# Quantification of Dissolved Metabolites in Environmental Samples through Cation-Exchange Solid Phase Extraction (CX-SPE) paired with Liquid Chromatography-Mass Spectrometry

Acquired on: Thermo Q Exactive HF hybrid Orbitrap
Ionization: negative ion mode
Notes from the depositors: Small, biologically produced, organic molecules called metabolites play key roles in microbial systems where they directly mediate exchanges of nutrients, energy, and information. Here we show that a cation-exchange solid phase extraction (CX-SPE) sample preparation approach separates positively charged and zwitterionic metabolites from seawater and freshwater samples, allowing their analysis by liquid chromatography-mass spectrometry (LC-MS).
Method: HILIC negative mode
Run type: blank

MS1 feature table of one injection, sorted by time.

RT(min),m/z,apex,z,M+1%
12.70,61.116,1.5e5,-,-
12.70,388.123,5.0e4,-,-
12.70,143.026,3.5e4,-,-
12.70,170.046,3.4e4,-,-
12.72,102.027,5.6e4,-,-
12.72,145.983,3.9e4,-,-
12.75,90.970,1.0e5,-,-
12.77,122.035,2.1e5,-,-
12.77,185.046,4.2e4,-,-
12.77,143.071,4.0e4,-,-
12.77,192.998,3.9e4,-,-
12.77,246.898,3.6e4,-,-
12.79,144.975,1.2e5,-,-
12.79,166.022,6.8e4,-,-
12.80,118.951,3.8e4,-,-
12.85,110.043,8.8e4,-,-
12.85,268.925,7.9e4,-,-
12.85,61.998,7.2e4,-,-
12.85,164.065,4.5e4,-,-
12.85,149.035,4.0e4,-,-
12.87,166.062,1.0e5,-,-
12.87,242.105,4.0e4,-,-
12.89,183.067,9.0e4,-,-
12.89,204.089,6.5e4,-,-
12.89,381.204,3.6e4,-,-
12.89,226.074,3.5e4,-,-
12.89,197.083,3.5e4,-,-
12.90,252.101,3.8e4,-,-
12.92,61.005,4.3e4,-,-
12.95,188.939,2.6e5,-,-
12.95,114.935,9.8e4,-,-
12.95,414.846,4.6e4,-,-
12.95,416.843,4.0e4,-,-
12.97,294.904,2.1e5,-,-
12.97,61.027,7.0e4,-,-
12.97,125.899,5.4e4,-,-
12.97,122.024,3.5e4,-,-
13.00,122.035,2.2e5,-,-
13.02,84.044,4.4e4,-,-
13.02,145.014,3.8e4,-,-
13.02,94.962,3.8e4,-,-
13.02,135.019,3.4e4,-,-
13.05,400.869,1.0e5,-,-
13.05,392.864,4.1e4,-,-
13.05,139.975,3.9e4,-,-
13.05,194.911,3.5e4,-,-
13.07,138.066,2.5e5,-,-
13.07,119.024,1.7e5,-,-
13.07,152.046,1.3e5,-,-
13.07,134.071,1.3e5,-,-
13.07,108.056,1.3e5,-,-
13.07,108.039,1.2e5,-,-
13.07,135.067,1.2e5,-,-
13.07,138.030,1.2e5,-,-
13.07,166.062,9.0e4,-,-
13.07,94.004,8.1e4,-,-
13.07,193.073,7.7e4,-,-
13.07,205.073,7.6e4,-,-
13.07,135.030,7.1e4,-,-
13.07,151.051,6.9e4,-,-
13.07,155.036,6.3e4,-,-
13.07,176.046,5.8e4,-,-
13.07,141.066,5.6e4,-,-
13.07,218.105,5.5e4,-,-
13.07,97.003,5.3e4,-,-
13.07,172.070,5.3e4,-,-
13.07,188.094,5.2e4,-,-
13.07,224.094,5.2e4,-,-
13.07,149.054,4.9e4,-,-
13.07,176.057,4.8e4,-,-
13.07,182.047,4.8e4,-,-
13.07,227.105,4.7e4,-,-
13.07,115.014,4.4e4,-,-
13.07,137.071,4.4e4,-,-
13.07,223.074,4.3e4,-,-
13.07,131.043,4.3e4,-,-
13.07,232.084,4.2e4,-,-
13.07,132.039,4.2e4,-,-
13.07,201.089,4.1e4,-,-
13.07,123.067,4.0e4,-,-
13.07,172.051,3.9e4,-,-
13.07,119.043,3.8e4,-,-
13.07,144.019,3.7e4,-,-
13.07,240.089,3.5e4,-,-
13.07,125.071,3.5e4,-,-
13.07,251.106,3.4e4,-,-
13.08,121.029,2.0e5,-,-
13.10,116.928,2.6e5,-,-
13.10,139.006,1.1e5,-,-
13.10,125.899,7.0e4,-,-
13.12,61.001,1.6e5,-,-
13.12,114.935,1.2e5,-,-
13.12,115.003,1.0e5,-,-
13.12,241.085,6.4e4,-,-
13.12,242.105,5.3e4,-,-
13.15,134.017,5.6e4,-,-
13.17,122.035,1.8e5,-,-
13.17,212.019,6.7e4,-,-
13.17,78.973,3.9e4,-,-
13.19,146.965,1.7e5,-,-
13.19,115.003,1.1e5,-,-
13.20,163.024,7.4e4,-,-
13.20,211.912,6.2e4,-,-
13.20,212.236,5.4e4,-,-
13.22,114.935,9.9e4,-,-
13.22,74.961,3.7e4,-,-
13.23,103.003,2.7e5,-,-
13.23,136.942,8.7e4,-,-
13.23,180.958,6.4e4,-,-
13.23,206.163,4.2e4,-,-
13.23,200.986,3.9e4,-,-
13.25,123.901,1.3e5,-,-
13.25,120.971,9.0e4,-,-
13.25,164.065,4.5e4,-,-
13.29,114.935,1.0e5,-,-
13.29,172.051,4.5e4,-,-
13.29,217.073,4.4e4,-,-
13.30,61.002,8.3e4,-,-
13.32,61.116,1.5e5,-,-
13.32,110.939,4.6e4,-,-
13.32,99.008,3.4e4,-,-
13.33,212.016,5.3e4,-,-
13.33,61.005,3.9e4,-,-
13.33,232.937,3.7e4,-,-
13.37,310.878,5.6e4,-,-
13.37,241.085,4.8e4,-,-
13.37,229.084,3.7e4,-,-
13.37,134.972,3.6e4,-,-
13.37,257.116,3.5e4,-,-
13.39,61.027,7.5e4,-,-
13.40,227.024,4.6e4,-,-
13.42,212.132,6.6e4,-,-
13.44,152.986,4.9e4,-,-
13.44,180.926,4.3e4,-,-
13.45,125.899,6.0e4,-,-
13.45,313.932,3.8e4,-,-
13.45,76.990,3.4e4,-,-
13.47,112.014,3.7e4,-,-
13.49,122.035,2.6e5,-,-
13.49,61.998,6.2e4,-,-
13.50,199.062,4.8e4,-,-
13.50,110.071,4.0e4,-,-
13.52,61.002,1.9e5,-,-
13.52,125.899,4.9e4,-,-
13.57,122.035,2.0e5,-,-
13.57,61.116,1.5e5,-,-
13.60,440.861,4.1e4,-,-
13.60,226.073,4.0e4,-,-
13.60,141.030,3.9e4,-,-
13.60,164.065,3.5e4,-,-
13.62,239.105,6.0e4,-,-
13.62,251.105,3.7e4,-,-
13.63,61.001,1.8e5,-,-
13.63,244.906,8.3e4,-,-
13.63,149.035,3.9e4,-,-
13.63,182.047,3.5e4,-,-
13.70,115.075,1.1e5,-,-
13.70,281.052,8.1e4,-,-
13.72,212.018,6.9e4,-,-
13.72,121.043,3.7e4,-,-
13.73,212.133,7.2e4,-,-
13.73,157.011,5.9e4,-,-
13.73,74.961,4.1e4,-,-
13.73,137.054,3.5e4,-,-
13.75,74.993,1.4e5,-,-
13.75,174.067,7.8e4,-,-
13.75,220.084,4.3e4,-,-
13.75,197.083,3.5e4,-,-
13.77,416.843,3.9e4,-,-
13.78,139.006,9.6e4,-,-
13.78,182.047,3.8e4,-,-
13.78,215.082,3.8e4,-,-
13.78,257.116,3.4e4,-,-
13.80,96.984,1.3e5,-,-
13.80,147.056,5.3e4,-,-
13.80,174.961,4.7e4,-,-
13.81,61.116,1.5e5,-,-
13.81,153.030,4.4e4,-,-
13.81,135.019,4.2e4,-,-
13.83,61.017,1.5e5,-,-
13.83,89.013,1.2e5,-,-
13.83,158.046,8.0e4,-,-
13.83,211.912,6.9e4,-,-
13.83,143.035,5.3e4,-,-
13.83,117.020,5.0e4,-,-
13.83,229.084,4.8e4,-,-
13.83,185.046,4.6e4,-,-
13.83,131.043,3.8e4,-,-
13.83,224.094,3.7e4,-,-
13.83,158.016,3.7e4,-,-
13.83,230.068,3.4e4,-,-
13.83,227.105,3.4e4,-,-
13.85,61.017,2.2e5,-,-
13.85,146.055,6.5e4,-,-
13.85,246.930,5.9e4,-,-
13.85,227.025,5.7e4,-,-
13.85,122.024,3.6e4,-,-
13.86,414.846,4.4e4,-,-
13.88,251.106,3.4e4,-,-
13.90,115.014,3.8e4,-,-
13.90,219.088,3.5e4,-,-
13.91,76.003,9.9e4,-,-
13.91,94.040,5.5e4,-,-
13.91,212.016,5.1e4,-,-
13.91,73.016,4.1e4,-,-
13.91,141.030,4.0e4,-,-
13.94,90.970,1.1e5,-,-
13.94,240.089,4.1e4,-,-
13.96,178.934,3.5e4,-,-
13.98,376.861,4.9e4,-,-
13.98,350.870,4.6e4,-,-
13.99,212.236,4.7e4,-,-
14.03,354.879,4.1e4,-,-
14.04,148.062,4.5e4,-,-
14.06,392.864,4.2e4,-,-
14.06,320.896,3.4e4,-,-
14.07,107.037,4.6e4,-,-
14.07,143.071,4.3e4,-,-
14.09,144.975,1.2e5,-,-
14.09,157.011,5.0e4,-,-
14.11,114.935,1.1e5,-,-
14.14,61.027,6.2e4,-,-
14.17,323.875,3.5e4,-,-
14.21,79.029,4.8e4,-,-
14.22,92.049,2.1e5,-,-
14.22,141.000,1.5e5,-,-
14.22,212.019,8.2e4,-,-
14.22,227.020,4.7e4,-,-
14.22,93.018,4.3e4,-,-
14.22,158.016,3.8e4,-,-
14.24,66.009,2.8e5,-,-
14.24,61.017,2.1e5,-,-
14.24,157.011,6.5e4,-,-
14.24,119.043,3.8e4,-,-
14.24,258.922,3.6e4,-,-
14.25,149.008,1.5e5,-,-
14.25,172.051,4.6e4,-,-
14.25,199.073,4.3e4,-,-
14.27,61.001,2.5e5,-,-
14.27,139.006,8.5e4,-,-
14.27,68.024,4.0e4,-,-
14.27,215.094,4.0e4,-,-
14.27,153.030,3.6e4,-,-
14.27,197.083,3.5e4,-,-
14.27,156.041,3.5e4,-,-
14.29,218.105,4.0e4,-,-
14.30,148.062,4.2e4,-,-
14.30,121.059,4.0e4,-,-
14.32,146.035,1.3e5,-,-
14.32,188.057,1.2e5,-,-
14.32,166.062,1.0e5,-,-
14.32,162.078,8.6e4,-,-
14.32,205.073,7.6e4,-,-
14.32,169.051,7.4e4,-,-
14.32,117.020,7.2e4,-,-
14.32,212.130,6.7e4,-,-
14.32,143.035,6.6e4,-,-
14.32,170.046,5.2e4,-,-
14.32,267.100,4.3e4,-,-
14.32,126.030,4.2e4,-,-
14.32,132.039,4.1e4,-,-
14.32,229.084,4.1e4,-,-
14.32,182.047,3.9e4,-,-
14.32,137.071,3.7e4,-,-
14.32,220.084,3.7e4,-,-
14.32,223.073,3.7e4,-,-
14.32,227.105,3.6e4,-,-
14.32,244.084,3.6e4,-,-
14.32,187.081,3.6e4,-,-
14.32,242.105,3.5e4,-,-
14.32,257.116,3.5e4,-,-
14.32,107.060,3.5e4,-,-
14.32,232.084,3.5e4,-,-
14.32,239.113,3.5e4,-,-
14.34,141.030,3.9e4,-,-
14.35,212.016,6.8e4,-,-
14.37,61.027,6.7e4,-,-
14.37,84.044,4.5e4,-,-
14.38,89.013,1.2e5,-,-
14.38,139.937,4.6e4,-,-
14.38,122.054,3.5e4,-,-
14.42,123.901,1.5e5,-,-
14.42,125.899,6.2e4,-,-
14.42,150.962,3.4e4,-,-
14.43,212.134,5.3e4,-,-
14.43,158.016,4.4e4,-,-
14.43,118.998,3.8e4,-,-
14.43,258.922,3.8e4,-,-
14.43,138.940,3.6e4,-,-
14.50,98.035,7.0e4,-,-
14.50,104.024,6.5e4,-,-
14.50,159.030,6.3e4,-,-
14.50,170.047,5.1e4,-,-
14.50,207.088,4.5e4,-,-
14.50,168.077,4.2e4,-,-
14.50,240.089,4.1e4,-,-
14.50,188.094,4.0e4,-,-
14.50,232.084,3.7e4,-,-
14.50,108.045,3.6e4,-,-
14.51,66.009,2.9e5,-,-
14.51,138.066,1.9e5,-,-
14.51,74.993,1.8e5,-,-
14.51,200.057,6.3e4,-,-
14.51,330.871,5.4e4,-,-
14.51,110.969,4.0e4,-,-
14.53,210.972,8.1e4,-,-
14.53,185.046,7.8e4,-,-
14.53,61.027,7.7e4,-,-
14.53,117.020,5.4e4,-,-
14.53,172.070,4.9e4,-,-
14.53,182.047,4.2e4,-,-
14.53,141.066,3.6e4,-,-
14.53,143.071,3.6e4,-,-
14.53,149.035,3.5e4,-,-
14.55,61.998,7.2e4,-,-
14.56,264.899,8.8e4,-,-
14.56,111.937,3.9e4,-,-
14.56,187.098,3.5e4,-,-
14.58,61.001,1.7e5,-,-
14.58,109.941,8.5e4,-,-
14.60,227.020,5.2e4,-,-
14.63,94.004,9.7e4,-,-
14.63,138.970,6.0e4,-,-
14.63,168.041,4.2e4,-,-
14.64,139.006,9.9e4,-,-
14.64,243.088,8.7e4,-,-
14.66,195.051,4.0e4,-,-
14.66,235.122,3.9e4,-,-
14.68,308.049,4.5e4,-,-
14.69,191.019,5.1e4,-,-
14.69,366.839,3.6e4,-,-
14.71,61.003,1.5e5,-,-
14.71,134.915,4.2e4,-,-
14.72,260.874,1.2e5,-,-
14.72,79.956,1.1e5,-,-
14.72,98.963,1.0e5,-,-
14.72,262.954,7.5e4,-,-
14.72,380.823,5.0e4,-,-
14.72,218.068,3.4e4,-,-
14.74,214.080,2.5e5,-,-
14.74,194.927,2.0e5,-,-
14.74,224.906,1.7e5,-,-
14.74,138.970,1.3e5,-,-
14.74,252.915,1.0e5,-,-
14.74,336.859,7.2e4,-,-
14.74,200.986,6.4e4,-,-
14.74,358.841,5.2e4,-,-
14.74,196.931,3.6e4,-,-
14.76,97.958,1.4e5,-,-
14.76,156.939,9.9e4,-,-
14.76,288.950,8.5e4,-,-
14.76,270.926,7.4e4,-,-
14.76,211.912,6.6e4,-,-
14.76,95.951,5.8e4,-,-
14.76,120.937,4.7e4,-,-
14.76,430.864,4.4e4,-,-
14.76,402.805,4.2e4,-,-
14.76,82.960,3.6e4,-,-
14.77,216.909,3.0e5,-,-
14.77,137.940,2.7e5,-,-
14.77,61.017,2.5e5,-,-
14.77,238.891,1.1e5,-,-
14.77,212.235,4.7e4,-,-
14.77,234.917,4.6e4,-,-
14.79,300.866,5.3e4,-,-
14.81,61.116,1.8e5,-,-
14.81,212.878,6.7e4,-,-
14.82,212.131,6.5e4,-,-
14.84,61.001,2.1e5,-,-
14.84,114.935,1.1e5,-,-
14.84,312.895,5.5e4,-,-
14.84,257.940,3.4e4,-,-
14.86,61.027,7.2e4,-,-
14.87,191.057,7.7e4,-,-
14.87,125.899,5.7e4,-,-
14.87,176.057,5.7e4,-,-
14.87,117.020,4.4e4,-,-
14.87,272.884,4.1e4,-,-
14.87,149.035,3.6e4,-,-
14.89,94.004,7.4e4,-,-
14.89,224.094,3.5e4,-,-
14.90,203.056,9.0e4,-,-
14.90,147.056,4.2e4,-,-
14.90,115.014,4.1e4,-,-
14.90,124.059,3.8e4,-,-
14.90,131.043,3.6e4,-,-
14.90,176.932,3.5e4,-,-
14.92,158.934,2.4e5,-,-
14.92,61.017,2.1e5,-,-
14.94,120.971,2.5e5,-,-
14.94,406.903,9.1e4,-,-
14.94,196.932,3.6e4,-,-
14.95,138.984,5.1e4,-,-
14.97,148.062,4.1e4,-,-
14.99,61.116,1.3e5,-,-
15.07,117.020,6.2e4,-,-
15.07,84.044,4.2e4,-,-
15.07,187.073,3.8e4,-,-
15.07,251.106,3.6e4,-,-
15.10,136.942,4.3e4,-,-
